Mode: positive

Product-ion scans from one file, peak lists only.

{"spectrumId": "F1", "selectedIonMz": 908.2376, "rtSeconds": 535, "mz": [114.0733,149.0450,167.0552,223.0639,225.0429,227.0221,266.9989,268.9785,281.0511,283.0303,285.0097,297.0831,299.0618,355.0697,359.0287,371.1010,429.0885,445.1202], "int": [20,21,11,18,74,11,19,21,24,27,52,11,58,100,25,52,42,17]}

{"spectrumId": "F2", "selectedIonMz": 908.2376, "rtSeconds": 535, "mz": [114.0734,149.0450,167.0557,225.0430,266.9989,268.9780,281.0509,283.0305,285.0098,299.0616,355.0698,359.0286,371.1011,429.0884,445.1185], "int": [21,20,14,72,15,19,19,27,49,51,100,20,51,38,15]}

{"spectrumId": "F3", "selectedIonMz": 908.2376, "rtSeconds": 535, "mz": [907.7718], "int": [100]}

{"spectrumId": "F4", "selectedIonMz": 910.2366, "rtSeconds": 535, "mz": [225.0424,355.0696], "int": [100,81]}

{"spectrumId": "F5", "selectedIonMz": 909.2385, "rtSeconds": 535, "mz": [908.2379,909.2386], "int": [100,89]}

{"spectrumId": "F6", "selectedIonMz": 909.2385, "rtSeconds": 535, "mz": [908.7756,909.2410], "int": [100,13]}

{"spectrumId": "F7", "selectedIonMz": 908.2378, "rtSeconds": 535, "mz": [100.9165,114.0734,149.0450,167.0561,223.0637,225.0428,281.0510,285.0097,297.0828,299.0618,341.0168,355.0699,359.0283,371.1013,372.1021,429.0885,445.1199,519.1371,908.2379], "int": [5,5,6,5,18,18,13,31,11,39,7,73,25,76,5,33,38,5,100]}

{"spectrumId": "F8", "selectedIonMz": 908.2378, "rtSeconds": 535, "mz": [114.0733,149.0450,167.0561,223.0638,225.0432,281.0508,285.0097,297.0824,299.0616,341.0178,355.0699,359.0286,371.1011,372.1028,429.0886,445.1198,908.2382], "int": [7,8,6,17,17,15,32,12,42,6,74,24,80,6,30,41,100]}

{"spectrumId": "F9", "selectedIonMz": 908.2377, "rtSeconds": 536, "mz": [100.9168,114.0733,149.0450,167.0552,223.0636,225.0431,281.0512,285.0097,297.0828,299.0617,341.0171,355.0697,356.0709,359.0284,371.1012,372.1019,429.0884,445.1197,446.1203,519.1388,908.2374], "int": [5,5,7,4,18,17,14,33,13,41,8,75,4,26,85,5,33,44,4,5,100]}

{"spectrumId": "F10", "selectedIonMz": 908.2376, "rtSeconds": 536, "mz": [908.2377], "int": [100]}

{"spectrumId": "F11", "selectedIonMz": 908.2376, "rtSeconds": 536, "mz": [100.9168,114.0734,149.0450,167.0556,223.0638,225.0431,281.0509,285.0099,297.0822,299.0619,341.0171,355.0701,356.0707,359.0287,371.1013,372.1019,429.0888,445.1200,519.1387,908.2386], "int": [5,5,6,5,16,17,13,30,11,41,6,68,5,24,76,5,32,40,5,100]}

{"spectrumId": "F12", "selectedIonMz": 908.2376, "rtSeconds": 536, "mz": [100.9164,114.0734,149.0451,167.0562,223.0639,225.0432,281.0513,285.0099,297.0819,299.0619,341.0175,355.0699,356.0694,359.0285,371.1011,372.1029,429.0890,445.1197,785.1284,801.1584,908.2379], "int": [5,5,8,6,17,17,14,33,12,42,6,75,5,26,81,5,33,43,7,6,100]}

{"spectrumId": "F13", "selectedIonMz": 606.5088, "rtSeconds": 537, "mz": [606.5089], "int": [100]}

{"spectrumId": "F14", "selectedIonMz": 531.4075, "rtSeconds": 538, "mz": [531.4075], "int": [100]}

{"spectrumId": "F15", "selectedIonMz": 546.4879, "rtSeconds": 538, "mz": [546.4879], "int": [100]}

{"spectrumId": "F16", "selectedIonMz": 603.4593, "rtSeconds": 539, "mz": [603.4594], "int": [100]}

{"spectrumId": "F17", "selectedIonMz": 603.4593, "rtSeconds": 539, "mz": [67.0515,603.4590], "int": [5,100]}

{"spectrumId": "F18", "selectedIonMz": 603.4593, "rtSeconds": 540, "mz": [67.0515,603.4592], "int": [5,100]}

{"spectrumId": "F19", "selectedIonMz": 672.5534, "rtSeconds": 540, "mz": [74.7289,672.5545], "int": [5,100]}

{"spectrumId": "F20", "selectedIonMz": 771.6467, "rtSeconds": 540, "mz": [85.7394,771.6454], "int": [5,100]}

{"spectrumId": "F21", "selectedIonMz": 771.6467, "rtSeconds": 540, "mz": [85.7394,771.6458], "int": [5,100]}

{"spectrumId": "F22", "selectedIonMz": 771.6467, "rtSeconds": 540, "mz": [85.7394,771.6439], "int": [4,100]}

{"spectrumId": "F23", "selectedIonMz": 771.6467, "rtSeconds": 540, "mz": [85.7394,771.6466], "int": [5,100]}

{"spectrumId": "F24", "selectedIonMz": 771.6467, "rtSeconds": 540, "mz": [85.7394,771.6465], "int": [5,100]}

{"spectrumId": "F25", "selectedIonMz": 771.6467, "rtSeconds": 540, "mz": [771.6459], "int": [100]}

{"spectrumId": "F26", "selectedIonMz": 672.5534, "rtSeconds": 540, "mz": [672.5534], "int": [100]}

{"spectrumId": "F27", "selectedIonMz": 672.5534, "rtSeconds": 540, "mz": [74.7289,654.5532,672.5549], "int": [5,3,100]}

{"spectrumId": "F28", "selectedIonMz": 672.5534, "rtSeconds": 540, "mz": [74.7290,672.5532], "int": [4,100]}

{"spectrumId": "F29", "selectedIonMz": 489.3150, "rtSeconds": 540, "mz": [489.3150], "int": [100]}

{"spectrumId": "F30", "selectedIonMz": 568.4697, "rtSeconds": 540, "mz": [568.4698], "int": [100]}

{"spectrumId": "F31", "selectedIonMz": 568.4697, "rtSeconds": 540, "mz": [63.1640,568.4700], "int": [5,100]}

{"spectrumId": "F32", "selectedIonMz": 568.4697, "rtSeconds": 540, "mz": [63.1639,568.4709], "int": [5,100]}

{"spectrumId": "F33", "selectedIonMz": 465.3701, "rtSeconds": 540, "mz": [465.3701], "int": [100]}

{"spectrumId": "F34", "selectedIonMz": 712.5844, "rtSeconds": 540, "mz": [712.5844], "int": [100]}

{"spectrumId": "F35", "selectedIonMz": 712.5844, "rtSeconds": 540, "mz": [79.1768,712.5845], "int": [5,100]}

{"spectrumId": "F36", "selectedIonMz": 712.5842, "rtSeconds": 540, "mz": [79.1768,712.5841], "int": [5,100]}

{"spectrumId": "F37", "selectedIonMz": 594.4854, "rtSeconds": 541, "mz": [594.4854], "int": [100]}

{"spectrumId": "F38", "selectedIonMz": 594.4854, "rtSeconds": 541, "mz": [66.0544,594.4858], "int": [5,100]}

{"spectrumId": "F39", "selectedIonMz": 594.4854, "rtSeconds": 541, "mz": [66.0544,594.4852], "int": [5,100]}

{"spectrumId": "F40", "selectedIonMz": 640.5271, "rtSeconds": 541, "mz": [640.5270], "int": [100]}
